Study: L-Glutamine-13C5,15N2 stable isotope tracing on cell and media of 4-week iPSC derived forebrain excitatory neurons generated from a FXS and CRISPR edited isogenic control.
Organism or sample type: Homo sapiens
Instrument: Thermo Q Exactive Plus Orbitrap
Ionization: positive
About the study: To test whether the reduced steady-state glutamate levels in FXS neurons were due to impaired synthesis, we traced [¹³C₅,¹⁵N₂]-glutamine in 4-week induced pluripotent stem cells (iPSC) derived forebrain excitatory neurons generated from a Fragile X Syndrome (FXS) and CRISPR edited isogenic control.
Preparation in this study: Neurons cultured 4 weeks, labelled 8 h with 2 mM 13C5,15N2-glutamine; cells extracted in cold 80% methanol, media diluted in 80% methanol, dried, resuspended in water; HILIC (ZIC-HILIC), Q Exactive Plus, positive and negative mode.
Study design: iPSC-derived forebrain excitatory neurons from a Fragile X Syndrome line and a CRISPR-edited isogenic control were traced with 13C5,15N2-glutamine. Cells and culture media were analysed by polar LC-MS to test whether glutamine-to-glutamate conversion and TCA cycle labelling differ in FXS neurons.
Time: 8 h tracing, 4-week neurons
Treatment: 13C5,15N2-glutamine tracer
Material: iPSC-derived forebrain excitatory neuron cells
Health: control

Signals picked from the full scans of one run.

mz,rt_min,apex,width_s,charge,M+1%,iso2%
398.045,8.58,7.0e4,7,-,-,-
177.113,8.58,6.1e4,19,-,-,-
260.055,8.58,6.0e4,6,-,-,-
187.108,8.58,6.0e4,61,-,-,-
300.645,8.58,5.0e4,29,-,-,-
162.102,8.58,4.9e4,10,-,-,-
156.084,8.61,3.0e5,17,-,-,-
329.149,8.61,2.2e5,10,-,-,-
271.021,8.61,1.4e5,11,-,-,-
105.063,8.61,1.4e5,47,-,-,-
119.058,8.61,1.3e5,10,-,-,-
156.085,8.61,1.3e5,26,-,-,-
305.146,8.61,1.2e5,9,-,-,-
101.035,8.61,1.1e5,17,-,-,-
132.066,8.61,1.1e5,37,-,-,-
269.024,8.61,9.8e4,13,-,-,-
361.101,8.61,9.8e4,10,-,-,-
169.046,8.61,8.1e4,14,-,-,-
160.181,8.61,6.3e4,76,-,-,-
398.232,8.61,5.2e4,48,-,-,-
127.087,8.63,7.9e5,32,-,-,-
165.988,8.63,1.3e5,17,-,-,-
299.037,8.63,1.2e5,11,-,-,-
216.063,8.63,8.2e4,7,-,-,-
280.139,8.63,8.1e4,23,-,-,-
158.093,8.63,6.4e4,13,-,-,-
191.040,8.63,5.9e4,11,-,-,-
171.088,8.63,5.8e4,29,-,-,-
509.092,8.63,5.6e4,9,-,-,-
371.057,8.63,5.5e4,6,-,-,-
98.080,8.63,4.5e4,10,-,-,-
445.165,8.66,1.8e5,17,-,-,-
156.072,8.66,1.2e5,16,-,-,-
275.104,8.66,8.9e4,32,-,-,-
129.139,8.66,6.5e4,91,-,-,-
178.086,8.66,4.9e4,13,-,-,-
164.071,8.66,4.0e4,10,-,-,-
201.160,8.68,6.7e4,124,-,-,-
225.016,8.68,6.0e4,7,-,-,-
206.055,8.70,4.4e5,14,-,-,-
146.165,8.70,2.0e5,144,-,-,-
262.051,8.70,1.4e5,16,-,-,-
148.133,8.70,9.6e4,7,-,-,-
186.113,8.70,8.1e4,78,-,-,-
168.113,8.70,7.7e4,120,-,-,-
209.038,8.70,7.3e4,26,-,-,-
214.059,8.70,6.8e4,7,-,-,-
133.076,8.70,5.0e4,63,-,-,-
192.138,8.70,4.9e4,7,-,-,-
220.082,8.73,7.0e5,16,-,-,-
162.076,8.73,6.5e5,13,-,-,-
159.076,8.73,3.5e5,13,-,-,-
176.103,8.73,3.4e5,12,-,-,-
198.085,8.73,3.4e5,12,-,-,-
422.127,8.73,1.4e5,10,-,-,-
282.056,8.73,9.5e4,10,-,-,-
193.109,8.73,8.8e4,33,-,-,-
247.140,8.73,7.1e4,12,-,-,-
168.012,8.73,5.7e4,7,-,-,-
290.269,8.73,5.1e4,19,-,-,-
236.164,8.73,4.2e4,16,-,-,-
200.165,8.73,4.0e4,14,-,-,-
471.219,8.75,7.7e5,12,1,18,-
493.201,8.75,3.8e5,12,1,20,-
182.022,8.75,8.3e4,10,-,-,-
160.097,8.75,7.6e4,32,-,-,-
367.121,8.75,7.2e4,14,-,-,-
284.033,8.75,7.1e4,12,-,-,-
189.994,8.75,6.9e4,6,-,-,-
453.208,8.75,6.0e4,9,-,-,-
178.108,8.75,4.0e4,19,-,-,-
138.058,8.78,9.7e4,7,-,-,-
228.037,8.78,7.0e4,12,-,-,-
88.113,8.80,3.2e5,27,-,-,-
150.103,8.80,9.7e4,89,-,-,-
515.183,8.80,7.0e4,10,-,-,-
81.070,8.80,5.4e4,48,-,-,-
286.310,8.80,5.4e4,13,-,-,-
155.093,8.80,5.1e4,19,-,-,-
116.082,8.80,4.0e4,13,-,-,-
137.082,8.82,1.9e5,96,-,-,-
164.093,8.82,8.7e4,79,-,-,-
83.050,8.82,4.6e4,7,-,-,-
165.113,8.82,4.5e4,22,-,-,-
97.076,8.85,7.0e5,86,-,-,-
309.227,8.85,4.9e4,14,-,-,-
147.055,8.85,4.4e4,7,-,-,-
105.050,8.85,3.8e4,13,-,-,-
165.051,8.87,8.6e4,42,-,-,-
218.039,8.87,6.1e4,20,-,-,-
78.956,8.87,5.9e4,27,-,-,-
132.056,8.87,5.7e4,30,-,-,-
137.065,8.87,5.5e4,62,-,-,-
212.085,8.87,5.2e4,19,-,-,-
186.149,8.87,4.6e4,13,-,-,-
105.074,8.87,3.7e4,12,-,-,-
200.237,8.87,3.4e4,9,-,-,-
375.143,8.90,8.2e4,12,-,-,-
150.091,8.90,4.3e4,19,-,-,-
178.086,8.90,4.2e4,27,-,-,-
139.018,8.92,7.3e5,68,-,-,-
127.087,8.92,7.0e5,7,-,-,-
178.098,8.92,6.5e4,48,-,-,-
170.092,8.92,5.4e4,22,-,-,-
286.238,8.92,4.8e4,56,-,-,-
226.937,8.92,4.5e4,25,-,-,-
155.107,8.92,3.5e4,12,-,-,-
387.087,8.94,6.4e4,25,-,-,-
136.112,8.94,4.8e4,12,-,-,-
189.114,8.94,4.1e4,16,-,-,-
289.144,8.97,8.5e4,9,-,-,-
475.099,8.97,7.3e4,6,-,-,-
183.113,8.97,4.6e4,45,-,-,-
203.956,8.97,3.9e4,10,-,-,-
180.044,8.99,1.5e5,134,-,-,-
234.918,8.99,5.5e4,26,-,-,-
267.045,8.99,5.4e4,14,-,-,-
88.087,8.99,4.0e4,27,-,-,-
277.151,9.02,5.6e5,14,1,15,-
283.129,9.02,1.4e5,12,-,-,-
174.113,9.02,6.1e4,17,-,-,-
185.165,9.02,4.9e4,23,-,-,-
173.165,9.02,4.2e4,12,-,-,-
286.958,9.02,3.4e4,13,-,-,-
127.087,9.04,7.6e5,17,-,-,-
172.072,9.04,2.3e5,13,-,-,-
94.046,9.04,6.4e4,68,-,-,-
200.128,9.04,5.0e4,23,-,-,-
215.158,9.04,4.0e4,23,-,-,-
192.102,9.04,3.7e4,9,-,-,-
185.129,9.04,3.4e4,12,-,-,-
120.973,9.06,1.7e5,35,-,-,-
167.118,9.06,5.7e4,39,-,-,-
136.950,9.06,5.6e4,30,-,-,-
181.108,9.06,5.5e4,49,-,-,-
71.061,9.06,5.4e4,12,-,-,-
197.009,9.06,5.4e4,32,-,-,-
175.123,9.06,5.3e4,10,-,-,-
219.073,9.06,5.0e4,12,-,-,-
168.102,9.06,4.7e4,22,-,-,-
161.082,9.06,4.6e4,14,-,-,-
195.088,9.06,4.5e4,10,-,-,-
202.918,9.06,3.5e4,9,-,-,-
235.996,9.09,2.8e5,20,-,-,-
277.010,9.09,6.0e4,20,-,-,-
298.053,9.09,5.7e4,14,-,-,-
214.144,9.09,5.1e4,10,-,-,-
185.184,9.09,4.7e4,20,-,-,-
383.217,9.09,4.7e4,43,-,-,-
195.974,9.09,4.3e4,16,-,-,-
180.113,9.09,3.7e4,17,-,-,-
192.033,9.11,6.4e5,23,1,9,-
257.978,9.11,1.2e5,20,-,-,-
161.096,9.11,8.5e4,62,-,-,-
429.279,9.11,4.0e4,14,-,-,-
87.045,9.11,3.7e4,26,-,-,-
163.112,9.14,6.9e4,52,-,-,-
311.958,9.14,4.8e4,16,-,-,-
120.102,9.14,3.8e4,14,-,-,-
388.181,9.16,1.2e5,46,-,-,-
289.977,9.16,7.6e4,20,-,-,-
331.003,9.16,4.8e4,17,-,-,-
187.144,9.16,4.7e4,17,-,-,-
577.196,9.16,4.3e4,27,-,-,-
209.154,9.16,4.0e4,14,-,-,-
145.170,9.16,3.4e4,16,-,-,-
146.027,9.18,2.7e5,25,-,-,-
100.022,9.18,6.1e4,19,-,-,-
150.066,9.18,5.2e4,39,-,-,-
155.107,9.18,5.2e4,25,-,-,-
251.970,9.18,5.1e4,13,-,-,-
275.976,9.18,5.1e4,12,-,-,-
296.055,9.18,4.8e4,19,-,-,-
405.199,9.18,4.0e4,6,-,-,-
238.180,9.18,4.0e4,23,-,-,-
367.110,9.18,3.8e4,10,-,-,-
141.077,9.18,3.8e4,26,-,-,-
163.033,9.21,7.9e4,68,-,-,-
145.934,9.21,5.5e4,23,-,-,-
142.061,9.21,4.8e4,7,-,-,-
133.080,9.21,4.3e4,9,-,-,-
208.170,9.21,4.3e4,35,-,-,-
237.164,9.21,3.6e4,14,-,-,-
143.118,9.23,6.0e4,56,-,-,-
117.139,9.23,3.9e4,13,-,-,-
263.013,9.26,3.5e5,12,-,-,-
284.995,9.26,2.5e5,10,-,-,-
306.977,9.26,8.7e4,13,-,-,-
326.009,9.26,7.4e4,10,-,-,-
304.027,9.26,7.3e4,7,-,-,-
106.053,9.26,7.1e4,75,-,-,-
285.021,9.26,5.9e4,7,-,-,-
326.280,9.26,5.1e4,32,-,-,-
271.027,9.26,4.6e4,9,-,-,-
87.092,9.28,8.0e5,46,-,-,-
249.045,9.28,2.5e5,13,-,-,-
436.342,9.28,6.1e4,73,-,-,-
154.134,9.28,5.7e4,17,-,-,-
288.979,9.28,4.6e4,13,-,-,-
215.114,9.33,2.7e5,14,-,-,-
270.148,9.33,5.5e4,10,-,-,-
475.098,9.33,4.8e4,6,-,-,-
291.640,9.33,4.7e4,13,-,-,-
246.134,9.35,9.0e4,73,-,-,-
185.990,9.35,5.4e4,12,-,-,-
159.100,9.35,4.8e4,32,-,-,-
152.107,9.35,4.8e4,40,-,-,-
135.092,9.35,4.7e4,25,-,-,-
189.123,9.38,1.6e5,16,-,-,-
455.186,9.38,1.4e5,22,-,-,-
142.027,9.38,1.2e5,16,-,-,-
281.164,9.38,7.3e4,46,-,-,-
173.092,9.38,5.2e4,14,-,-,-
398.232,9.38,5.1e4,7,-,-,-
200.128,9.38,4.3e4,10,-,-,-
284.331,9.38,3.9e4,13,-,-,-
132.150,9.38,3.5e4,14,-,-,-
211.105,9.40,5.4e5,12,1,12,-
542.236,9.40,3.0e5,13,1,31,-
273.145,9.40,2.7e5,13,-,-,-
520.254,9.40,1.7e5,13,-,-,-
252.119,9.40,1.1e5,16,-,-,-
582.273,9.40,9.5e4,118,-,-,-
280.169,9.40,9.2e4,48,-,-,-
233.087,9.40,8.2e4,16,-,-,-
552.256,9.40,8.1e4,10,-,-,-
353.117,9.40,5.6e4,12,-,-,-
274.101,9.40,5.4e4,9,-,-,-
225.123,9.40,5.3e4,14,-,-,-
75.058,9.40,4.6e4,12,-,-,-
212.106,9.40,4.2e4,20,-,-,-
129.074,9.40,4.1e4,14,-,-,-
126.075,9.40,3.7e4,17,-,-,-
84.081,9.42,5.2e5,27,-,-,-
375.111,9.42,1.5e5,17,-,-,-
353.192,9.42,1.3e5,26,-,-,-
140.038,9.42,8.5e4,95,-,-,-
172.170,9.42,8.3e4,92,-,-,-
353.155,9.42,7.9e4,9,-,-,-
369.104,9.42,7.4e4,12,-,-,-
208.118,9.42,7.1e4,14,-,-,-
271.114,9.42,6.8e4,9,-,-,-
445.165,9.42,6.4e4,35,-,-,-
375.099,9.42,5.7e4,12,-,-,-
328.296,9.42,5.0e4,12,-,-,-
83.050,9.42,4.8e4,13,-,-,-
232.140,9.42,4.7e4,9,-,-,-
286.310,9.42,4.7e4,23,-,-,-
164.008,9.42,4.7e4,14,-,-,-
353.129,9.45,4.9e5,14,1,14,-
99.067,9.50,6.9e4,71,-,-,-
245.101,9.50,5.2e4,40,-,-,-
96.081,9.52,8.4e5,281,-,-,-
127.087,9.52,7.8e5,276,-,-,-
279.093,9.52,8.4e4,91,-,-,-
302.196,9.54,7.6e4,63,-,-,-
405.199,9.54,5.6e4,16,-,-,-
168.069,9.54,5.1e4,55,-,-,-
200.237,9.54,4.3e4,14,-,-,-
221.074,9.54,4.0e4,10,-,-,-
105.104,9.57,2.1e5,7,-,-,-
244.067,9.57,1.6e5,12,-,-,-
285.093,9.57,1.4e5,13,-,-,-
209.059,9.57,8.8e4,23,-,-,-
199.108,9.57,7.6e4,82,-,-,-
610.184,9.57,7.5e4,69,-,-,-
453.343,9.57,6.2e4,59,-,-,-
301.071,9.57,5.7e4,12,-,-,-
191.093,9.57,5.5e4,53,-,-,-
175.123,9.57,5.4e4,22,-,-,-
111.068,9.57,4.1e4,12,-,-,-
393.001,9.59,8.6e4,14,-,-,-
193.095,9.59,8.3e4,10,-,-,-
284.059,9.59,7.6e4,10,-,-,-
164.107,9.59,6.8e4,22,-,-,-
188.128,9.59,6.6e4,86,-,-,-
309.227,9.59,6.5e4,14,-,-,-
271.963,9.59,6.2e4,10,-,-,-
286.310,9.59,5.5e4,17,-,-,-
96.056,9.59,5.2e4,79,-,-,-
152.107,9.59,5.1e4,13,-,-,-
280.162,9.59,5.1e4,19,-,-,-
104.096,9.62,1.5e5,7,-,-,-
243.032,9.62,1.4e5,14,-,-,-
203.053,9.62,1.0e5,13,-,-,-
271.143,9.62,9.5e4,36,-,-,-
263.067,9.62,7.4e4,14,-,-,-
104.092,9.62,6.9e4,9,-,-,-
265.014,9.62,6.9e4,9,-,-,-
414.982,9.62,5.4e4,10,-,-,-
403.084,9.64,4.7e5,11,1,20,-
425.066,9.64,3.1e5,11,-,-,-
104.118,9.64,2.0e5,14,-,-,-
385.073,9.64,1.4e5,11,-,-,-
239.070,9.64,1.2e5,20,-,-,-
223.075,9.64,8.4e4,16,-,-,-
104.094,9.64,6.6e4,16,-,-,-
184.133,9.64,6.2e4,19,-,-,-
253.023,9.64,6.2e4,19,-,-,-
198.128,9.64,5.3e4,55,-,-,-
158.986,9.64,4.6e4,7,-,-,-
135.117,9.64,4.3e4,11,-,-,-
447.048,9.66,1.1e5,10,-,-,-
181.031,9.66,8.6e4,23,-,-,-
97.085,9.66,8.2e4,107,-,-,-
366.064,9.66,8.0e4,14,-,-,-
78.956,9.66,6.5e4,27,-,-,-
234.185,9.66,5.1e4,13,-,-,-
161.082,9.66,4.9e4,14,-,-,-
144.928,9.69,2.8e5,68,-,-,-
105.045,9.69,9.8e4,9,-,-,-
154.990,9.69,7.4e4,61,-,-,-
197.008,9.69,7.0e4,26,-,-,-
182.085,9.69,6.9e4,9,-,-,-
240.181,9.69,6.3e4,39,-,-,-
136.112,9.69,5.8e4,26,-,-,-
214.099,9.69,5.0e4,16,-,-,-
89.060,9.69,4.8e4,10,-,-,-
105.104,9.71,5.0e5,14,-,-,-
349.037,9.71,1.8e5,17,-,-,-
234.918,9.71,7.6e4,23,-,-,-
133.125,9.71,6.1e4,11,-,-,-
160.116,9.71,5.6e4,35,-,-,-
186.944,9.74,2.4e5,22,-,-,-
226.937,9.74,1.3e5,17,-,-,-
101.108,9.74,1.1e5,85,-,-,-
140.053,9.74,8.3e4,19,-,-,-
154.123,9.74,7.4e4,231,-,-,-
371.019,9.74,6.3e4,11,-,-,-
300.645,9.74,6.3e4,19,-,-,-
221.023,9.74,4.9e4,9,-,-,-
284.961,9.74,4.6e4,37,-,-,-
82.014,9.76,9.6e4,66,-,-,-
202.922,9.76,9.5e4,19,-,-,-
75.094,9.76,6.9e4,11,-,-,-
139.018,9.78,7.7e5,50,1,5,-
168.946,9.78,9.5e4,68,-,-,-
133.080,9.78,5.8e4,27,-,-,-
164.071,9.78,4.7e4,11,-,-,-
236.165,9.81,7.5e4,20,-,-,-
127.123,9.81,7.3e4,65,-,-,-
79.042,9.81,7.1e4,161,-,-,-
206.190,9.81,4.8e4,11,-,-,-
171.077,9.81,4.7e4,10,-,-,-
213.094,9.81,4.7e4,10,-,-,-
265.126,9.83,1.8e5,13,-,-,-
403.117,9.83,9.0e4,11,-,-,-
157.989,9.83,7.9e4,16,-,-,-
324.217,9.83,7.8e4,39,-,-,-
269.211,9.83,6.3e4,7,-,-,-
326.280,9.83,5.6e4,16,-,-,-
112.059,9.83,4.6e4,16,-,-,-
381.135,9.86,3.9e5,14,-,-,-
146.044,9.86,1.6e5,29,-,-,-
381.123,9.86,1.4e5,16,-,-,-
403.105,9.86,6.4e4,7,-,-,-
143.040,9.86,4.2e4,16,-,-,-
94.066,9.88,5.3e5,17,-,-,-
266.109,9.88,3.0e5,26,-,-,-
337.217,9.88,1.5e5,10,-,-,-
294.185,9.88,1.1e5,11,-,-,-
160.181,9.88,7.6e4,53,-,-,-
165.102,9.88,7.4e4,98,-,-,-
185.184,9.88,7.2e4,39,-,-,-
177.113,9.88,5.7e4,14,-,-,-
173.140,9.90,6.5e5,13,-,-,-
319.161,9.90,1.9e5,14,-,-,-
375.128,9.90,1.8e5,14,-,-,-
123.069,9.90,1.2e5,27,-,-,-
158.093,9.90,6.4e4,20,-,-,-
239.128,9.90,6.4e4,81,-,-,-
429.279,9.90,5.5e4,14,-,-,-
191.093,9.90,4.7e4,17,-,-,-
441.145,9.93,4.7e5,14,-,-,-
363.167,9.93,3.8e5,10,-,-,-
139.098,9.93,3.8e5,29,-,-,-
84.292,9.93,2.7e5,13,-,-,-
549.263,9.93,2.1e5,14,-,-,-
440.149,9.93,1.9e5,11,-,-,-
695.317,9.93,1.6e5,10,-,-,-
667.311,9.93,1.3e5,10,-,-,-
673.336,9.93,1.1e5,6,-,-,-
515.208,9.93,9.4e4,7,-,-,-
515.182,9.93,8.9e4,13,-,-,-
156.074,9.93,7.4e4,32,-,-,-
116.082,9.93,6.0e4,11,-,-,-
293.182,9.95,8.0e5,13,-,-,-
163.098,9.95,2.9e5,36,-,-,-
558.280,9.95,2.0e5,19,1,35,-
386.206,9.95,1.5e5,13,-,-,-
257.161,9.95,1.4e5,11,-,-,-
413.139,9.95,1.3e5,10,-,-,-
340.259,9.95,1.1e5,73,-,-,-
353.155,9.95,9.2e4,14,-,-,-
341.164,9.95,9.2e4,13,-,-,-
313.176,9.95,8.8e4,27,-,-,-
185.092,9.95,7.6e4,138,-,-,-
111.044,9.95,6.5e4,68,-,-,-
237.164,9.95,4.4e4,16,-,-,-
337.155,9.98,7.1e5,13,-,-,-
